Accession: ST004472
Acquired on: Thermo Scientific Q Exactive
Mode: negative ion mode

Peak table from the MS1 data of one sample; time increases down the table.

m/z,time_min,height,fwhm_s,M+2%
268.930,2.85,1.9e5,4,-
230.996,2.85,1.5e5,2,-
153.092,2.85,1.3e5,2,-
202.051,2.85,1.2e5,4,-
430.353,2.85,1.1e5,4,-
328.236,2.85,1.0e5,2,-
419.186,2.85,1.0e5,2,-
89.015,2.85,9.3e4,2,-
313.119,2.86,5.8e5,6,-
162.056,2.86,4.4e5,4,-
373.296,2.86,3.7e5,4,-
533.217,2.86,3.0e5,6,-
227.128,2.86,2.9e5,7,-
448.216,2.86,2.7e5,9,-
215.014,2.86,2.3e5,14,-
626.387,2.86,1.7e5,3,-
501.213,2.86,1.5e5,2,-
194.905,2.86,1.4e5,2,-
270.928,2.86,1.4e5,5,-
355.167,2.86,1.1e5,3,-
127.040,2.86,1.0e5,12,-
427.270,2.86,9.6e4,6,-
373.045,2.86,8.0e5,7,23
445.185,2.86,3.4e5,4,-
445.317,2.86,3.1e5,6,-
265.144,2.86,1.8e5,8,-
579.138,2.86,1.3e5,4,-
329.248,2.86,1.2e5,16,-
315.174,2.86,1.2e5,6,-
304.236,2.86,1.2e5,14,-
602.245,2.86,1.2e5,5,-
270.207,2.86,1.0e5,5,-
143.071,2.86,1.0e5,47,-
926.471,2.86,1.0e5,3,-
136.040,2.87,2.4e5,6,-
301.144,2.87,2.0e5,5,-
449.219,2.87,1.3e5,9,-
497.161,2.87,1.2e5,4,-
263.128,2.87,1.2e5,2,-
215.165,2.87,1.1e5,6,-
120.016,2.87,1.0e5,6,-
185.154,2.87,9.2e4,36,-
574.268,2.87,1.5e5,4,-
209.118,2.87,1.5e5,6,-
425.253,2.87,1.3e5,3,-
264.625,2.87,1.3e5,7,-
503.337,2.87,1.2e5,6,-
343.149,2.87,1.0e5,5,-
197.118,2.87,9.3e4,6,-
149.009,2.88,5.3e5,4,-
385.178,2.88,1.4e5,5,-
600.229,2.88,1.4e5,5,-
301.990,2.88,1.3e5,2,-
113.060,2.88,1.1e5,9,-
269.139,2.88,1.1e5,8,-
95.980,2.88,9.9e4,7,-
255.009,2.88,4.9e5,5,-
474.254,2.88,2.2e5,4,-
271.155,2.88,1.9e5,6,-
301.217,2.88,1.5e5,6,-
344.157,2.88,1.1e5,6,-
309.171,2.88,1.0e5,6,-
271.119,2.88,1.0e5,6,-
704.294,2.88,9.6e4,4,-
317.153,2.88,9.6e4,3,-
226.061,2.89,2.3e5,4,-
514.647,2.89,1.8e5,5,-
267.160,2.89,1.7e5,10,-
411.239,2.89,1.6e5,6,-
343.131,2.89,1.3e5,6,-
185.082,2.89,1.2e5,16,-
273.134,2.89,9.6e4,6,-
356.157,2.89,9.3e4,4,-
395.244,2.89,1.7e5,5,-
365.196,2.89,1.6e5,8,-
405.285,2.90,6.0e5,4,-
166.040,2.90,4.3e5,4,-
135.045,2.90,3.9e5,8,-
681.377,2.90,3.3e5,7,-
260.104,2.90,3.1e5,5,-
513.912,2.90,2.7e5,7,-
431.337,2.90,1.6e5,4,-
169.087,2.90,1.5e5,13,-
514.668,2.90,1.3e5,4,-
158.126,2.90,1.2e5,14,-
271.227,2.90,1.1e5,4,-
301.005,2.90,1.1e5,5,-
243.171,2.90,1.0e5,5,-
89.015,2.90,9.9e4,2,-
173.118,2.90,9.6e4,7,-
187.097,2.90,9.1e4,14,-
517.281,2.90,4.7e5,6,-
171.102,2.90,4.4e5,8,-
810.528,2.90,2.4e5,6,-
112.985,2.90,1.3e5,5,-
352.212,2.90,1.2e5,4,-
183.102,2.90,1.2e5,11,-
535.197,2.90,1.1e5,6,-
285.170,2.90,1.1e5,6,-
247.134,2.90,9.6e4,7,-
